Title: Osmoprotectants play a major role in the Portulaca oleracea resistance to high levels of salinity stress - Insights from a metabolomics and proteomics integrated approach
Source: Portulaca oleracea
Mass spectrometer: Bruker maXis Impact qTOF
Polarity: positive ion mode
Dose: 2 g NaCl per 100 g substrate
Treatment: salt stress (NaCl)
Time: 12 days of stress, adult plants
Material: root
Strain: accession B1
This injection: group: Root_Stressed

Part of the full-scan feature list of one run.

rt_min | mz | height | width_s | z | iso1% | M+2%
14.98 | 338.3 | 2.0e4 | 15 | - | - | -
14.98 | 220.0 | 3.3e3 | 11 | - | - | -
14.99 | 124.1 | 3.1e3 | 5 | - | - | -
15.00 | 329.2 | 4.5e3 | 8 | - | - | -
15.02 | 339.3 | 6.2e3 | 7 | - | - | -
15.03 | 307.2 | 4.1e3 | 8 | - | - | -
15.04 | 124.1 | 3.6e3 | 2 | - | - | -
15.06 | 279.2 | 8.4e3 | 3 | 1 | 22 | -
15.07 | 579.3 | 4.4e3 | 4 | - | - | -
15.07 | 276.1 | 2.8e3 | 5 | - | - | -
15.08 | 223.1 | 2.5e3 | 4 | - | - | -
15.08 | 279.2 | 8.1e3 | 4 | 1 | 20 | -
15.09 | 149.0 | 8.9e4 | 5 | 1 | 9 | -
15.09 | 301.1 | 8.0e4 | 5 | - | - | -
15.09 | 205.1 | 3.0e4 | 4 | 1 | 13 | -
15.09 | 317.1 | 7.6e3 | 4 | 1 | 22 | -
15.09 | 118.1 | 6.8e3 | 4 | - | - | -
15.10 | 316.1 | 3.3e3 | 4 | - | - | -
15.10 | 302.1 | 1.3e4 | 5 | 1 | 13 | -
15.10 | 124.1 | 3.7e3 | 3 | - | - | -
15.14 | 124.1 | 4.1e3 | 3 | - | - | -
15.17 | 273.2 | 2.7e3 | 5 | - | - | -
15.17 | 305.1 | 4.7e3 | 56 | - | - | -
15.25 | 228.2 | 5.6e3 | 2 | 1 | 28 | -
15.27 | 228.2 | 7.7e3 | 3 | 1 | 20 | -
15.29 | 722.5 | 4.3e3 | 6 | 1 | 35 | -
15.29 | 727.5 | 2.6e3 | 6 | - | - | -
15.30 | 678.5 | 6.2e3 | 6 | 1 | 53 | -
15.30 | 282.3 | 3.8e3 | 23 | - | - | -
15.31 | 383.3 | 5.9e3 | 13 | - | - | -
15.32 | 118.1 | 6.9e3 | 53 | - | - | -
15.32 | 683.4 | 5.4e3 | 4 | 1 | 34 | -
15.32 | 639.4 | 4.6e3 | 6 | - | - | -
15.32 | 327.2 | 4.4e3 | 2 | - | - | -
15.33 | 634.5 | 1.0e4 | 5 | - | - | -
15.33 | 262.2 | 3.8e3 | 4 | - | - | -
15.33 | 295.2 | 6.2e3 | 5 | - | - | -
15.33 | 257.2 | 2.8e3 | 4 | - | - | -
15.34 | 635.5 | 4.6e3 | 6 | - | - | -
15.34 | 640.4 | 2.6e3 | 5 | - | - | -
15.36 | 315.2 | 1.7e4 | 4 | 1 | 21 | -
15.36 | 590.4 | 1.2e4 | 6 | 1 | 35 | -
15.36 | 339.3 | 9.5e3 | 15 | 1 | 25 | -
15.36 | 327.2 | 5.4e3 | 3 | - | - | -
15.36 | 595.4 | 5.2e3 | 6 | 1 | 49 | -
15.36 | 611.4 | 2.9e3 | 7 | - | - | -
15.37 | 371.3 | 3.8e3 | 4 | - | - | -
15.37 | 205.1 | 2.8e3 | 5 | - | - | -
15.38 | 546.4 | 1.2e4 | 5 | 1 | 48 | -
15.38 | 550.6 | 4.1e3 | 58 | - | - | -
15.39 | 551.4 | 7.5e3 | 5 | 1 | 35 | -
15.39 | 508.3 | 3.3e3 | 6 | - | - | -
15.39 | 441.3 | 2.7e3 | 8 | - | - | -
15.40 | 397.3 | 4.0e3 | 5 | - | - | -
15.40 | 375.3 | 1.4e4 | 5 | 1 | 29 | -
15.40 | 502.4 | 8.4e3 | 5 | 1 | 30 | -
15.40 | 227.1 | 4.7e3 | 5 | - | - | -
15.40 | 331.2 | 2.7e3 | 6 | - | - | -
15.41 | 419.3 | 1.5e4 | 4 | 1 | 25 | -
15.41 | 507.3 | 1.0e4 | 5 | - | - | -
15.41 | 458.3 | 5.5e3 | 6 | 1 | 33 | -
15.42 | 463.3 | 1.2e4 | 5 | 1 | 32 | -
15.45 | 425.2 | 1.2e4 | 4 | 1 | 28 | -
15.47 | 254.2 | 9.3e3 | 5 | 1 | 25 | -
15.49 | 100.1 | 2.5e3 | 48 | - | - | -
15.50 | 270.3 | 4.7e3 | 5 | - | - | -
15.51 | 522.6 | 4.0e3 | 43 | - | - | -
15.52 | 393.3 | 2.6e3 | 20 | - | - | -
15.54 | 158.2 | 3.3e3 | 49 | - | - | -
15.55 | 102.1 | 8.5e3 | 27 | - | - | -
15.60 | 330.2 | 4.0e3 | 5 | - | - | -
15.61 | 149.0 | 6.4e3 | 7 | - | - | -
15.62 | 345.1 | 2.7e3 | 5 | - | - | -
15.62 | 329.2 | 1.6e4 | 5 | - | - | -
15.62 | 219.1 | 4.9e3 | 4 | - | - | -
15.64 | 385.3 | 3.0e3 | 4 | - | - | -
15.67 | 309.2 | 3.3e3 | 4 | - | - | -
15.68 | 280.3 | 3.2e3 | 7 | - | - | -
15.68 | 263.2 | 2.8e3 | 7 | - | - | -
15.69 | 635.5 | 2.8e3 | 27 | - | - | -
15.71 | 650.4 | 3.1e3 | 5 | 1 | 54 | -
15.71 | 251.0 | 4.9e3 | 4 | - | - | -
15.71 | 637.9 | 3.3e3 | 26 | - | - | -
15.73 | 606.4 | 4.3e3 | 5 | - | - | -
15.73 | 611.3 | 3.0e3 | 4 | - | - | -
15.74 | 102.1 | 1.1e4 | 6 | - | - | -
15.74 | 600.5 | 3.3e3 | 6 | - | - | -
15.74 | 562.3 | 2.7e3 | 6 | - | - | -
15.76 | 385.3 | 7.8e3 | 2 | - | - | -
15.76 | 567.3 | 4.1e3 | 4 | - | - | -
15.76 | 556.4 | 4.5e3 | 5 | 1 | 34 | -
15.77 | 561.4 | 3.1e3 | 5 | - | - | -
15.77 | 256.3 | 2.7e3 | 11 | - | - | -
15.78 | 102.1 | 1.0e4 | 3 | - | - | -
15.78 | 523.3 | 3.9e3 | 5 | - | - | -
15.78 | 479.2 | 2.9e3 | 6 | - | - | -
15.78 | 524.3 | 2.5e3 | 4 | - | - | -
15.78 | 517.4 | 3.6e3 | 5 | 1 | 36 | -
15.79 | 512.4 | 5.8e3 | 5 | 1 | 37 | -
15.80 | 473.3 | 6.8e3 | 5 | 1 | 38 | -
15.80 | 468.4 | 6.4e3 | 6 | 1 | 31 | -
15.80 | 430.3 | 3.7e3 | 5 | - | - | -
15.81 | 385.3 | 2.4e4 | 3 | 1 | 23 | -
15.81 | 424.4 | 4.5e3 | 5 | 1 | 33 | -
15.81 | 357.2 | 5.7e3 | 5 | 1 | 24 | -
15.81 | 275.3 | 5.1e3 | 5 | - | - | -
15.82 | 341.3 | 4.7e4 | 5 | 1 | 21 | 4
15.82 | 297.2 | 1.8e4 | 5 | 1 | 20 | -
15.82 | 319.3 | 1.6e4 | 5 | 1 | 19 | -
15.82 | 363.3 | 1.5e4 | 5 | 1 | 24 | -
15.82 | 429.3 | 1.3e4 | 6 | - | - | -
15.82 | 407.3 | 4.7e3 | 5 | - | - | -
15.82 | 401.3 | 2.9e3 | 4 | - | - | -
15.82 | 635.5 | 2.8e3 | 27 | - | - | -
15.83 | 547.4 | 3.9e3 | 24 | 1 | 53 | -
15.83 | 151.1 | 3.3e3 | 8 | - | - | -
15.83 | 380.3 | 2.7e3 | 5 | - | - | -
15.83 | 102.1 | 8.6e3 | 2 | - | - | -
15.84 | 399.3 | 1.0e4 | 8 | - | - | -
15.84 | 355.3 | 8.7e3 | 8 | - | - | -
15.84 | 421.4 | 2.8e3 | 9 | - | - | -
15.85 | 443.3 | 1.0e4 | 9 | - | - | -
15.85 | 102.1 | 8.8e3 | 1 | - | - | -
15.87 | 102.1 | 9.9e3 | 3 | - | - | -
15.88 | 421.3 | 3.1e3 | 3 | - | - | -
15.88 | 619.4 | 4.3e3 | 12 | - | - | -
15.89 | 658.5 | 3.6e3 | 20 | 1 | 48 | -
15.89 | 355.3 | 1.1e4 | 3 | - | - | -
15.90 | 637.3 | 2.7e3 | 4 | - | - | -
15.90 | 614.5 | 6.2e3 | 24 | 1 | 41 | -
15.90 | 663.5 | 2.8e3 | 23 | 1 | 64 | -
15.92 | 529.9 | 2.7e3 | 18 | - | - | -
15.93 | 102.1 | 9.8e3 | 2 | - | - | -
15.93 | 591.4 | 2.7e3 | 17 | - | - | -
15.93 | 570.5 | 7.2e3 | 19 | 1 | 39 | -
15.93 | 488.4 | 2.9e3 | 1 | - | - | -
15.94 | 531.4 | 5.7e3 | 26 | - | - | -
15.95 | 526.4 | 9.7e3 | 26 | 1 | 35 | -
15.95 | 482.4 | 8.2e3 | 27 | - | - | -
15.95 | 575.4 | 4.4e3 | 18 | - | - | -
15.95 | 102.1 | 1.0e4 | 2 | - | - | -
15.95 | 421.4 | 4.0e3 | 7 | - | - | -
15.96 | 333.3 | 4.9e3 | 19 | 1 | 29 | -
15.97 | 399.3 | 1.6e4 | 21 | 1 | 24 | -
15.97 | 443.3 | 1.4e4 | 19 | 1 | 29 | -
15.97 | 377.3 | 8.8e3 | 24 | 1 | 25 | -
15.98 | 483.4 | 2.8e3 | 5 | - | - | -
15.98 | 487.4 | 9.4e3 | 26 | - | - | -
15.98 | 356.3 | 4.1e3 | 16 | - | - | -
15.98 | 309.1 | 3.7e3 | 92 | - | - | -
15.98 | 371.2 | 2.7e3 | 5 | - | - | -
15.99 | 415.3 | 2.9e3 | 19 | - | - | -
15.99 | 438.4 | 5.6e3 | 23 | - | - | -
16.00 | 394.4 | 2.7e3 | 22 | - | - | -
16.00 | 102.1 | 1.0e4 | 3 | - | - | -
16.00 | 385.3 | 2.7e3 | 3 | - | - | -
16.01 | 355.3 | 1.7e4 | 16 | - | - | -
16.01 | 575.4 | 3.2e3 | 3 | - | - | -
16.01 | 619.4 | 3.1e3 | 10 | 1 | 38 | -
16.02 | 603.4 | 3.0e3 | 4 | - | - | -
16.03 | 598.5 | 2.6e3 | 6 | - | - | -
16.03 | 124.1 | 9.9e3 | 87 | - | - | -
16.04 | 579.9 | 3.4e3 | 14 | - | - | -
16.05 | 559.4 | 2.5e3 | 6 | - | - | -
16.09 | 195.1 | 3.5e3 | 13 | - | - | -
16.09 | 577.4 | 3.0e3 | 18 | - | - | -
16.09 | 87.0 | 4.3e3 | 57 | - | - | -
16.10 | 570.5 | 5.1e3 | 12 | - | - | -
16.11 | 575.4 | 3.0e3 | 8 | - | - | -
16.11 | 527.4 | 2.8e3 | 12 | - | - | -
16.14 | 421.4 | 3.7e3 | 8 | - | - | -
16.14 | 256.3 | 2.8e3 | 18 | - | - | -
16.20 | 256.3 | 9.1e3 | 6 | 1 | 23 | -
16.20 | 284.3 | 3.1e3 | 50 | - | - | -
16.28 | 425.3 | 5.8e3 | 5 | - | - | -
16.28 | 413.3 | 2.8e3 | 6 | - | - | -
16.32 | 696.5 | 2.7e3 | 47 | - | - | -
16.33 | 102.1 | 1.1e4 | 10 | - | - | -
16.33 | 311.3 | 3.0e3 | 11 | - | - | -
16.33 | 217.1 | 2.9e3 | 94 | - | - | -
16.34 | 369.3 | 4.2e3 | 5 | - | - | -
16.34 | 283.3 | 7.3e3 | 3 | - | - | -
16.37 | 282.3 | 4.9e4 | 6 | 1 | 21 | 6
16.37 | 265.3 | 5.2e3 | 6 | 1 | 25 | -
16.37 | 247.2 | 2.9e3 | 5 | - | - | -
16.39 | 194.1 | 3.0e3 | 10 | - | - | -
16.40 | 696.0 | 2.6e3 | 42 | - | - | -
16.42 | 102.1 | 1.2e4 | 14 | - | - | -
16.43 | 393.3 | 2.8e3 | 5 | - | - | -
16.44 | 270.3 | 3.8e3 | 7 | - | - | -
16.48 | 393.3 | 1.2e4 | 2 | - | - | -
16.49 | 353.3 | 2.6e3 | 14 | - | - | -
16.50 | 397.3 | 9.2e3 | 22 | 1 | 28 | -
16.51 | 413.3 | 5.6e3 | 10 | 1 | 31 | -
16.51 | 393.3 | 2.4e4 | 2 | - | - | -
16.52 | 371.2 | 3.0e3 | 16 | - | - | -
16.52 | 429.2 | 2.8e3 | 12 | - | - | -
16.54 | 393.3 | 3.1e4 | 2 | - | - | -
16.56 | 393.3 | 2.6e4 | 2 | - | - | -
16.57 | 457.3 | 3.1e3 | 2 | - | - | -
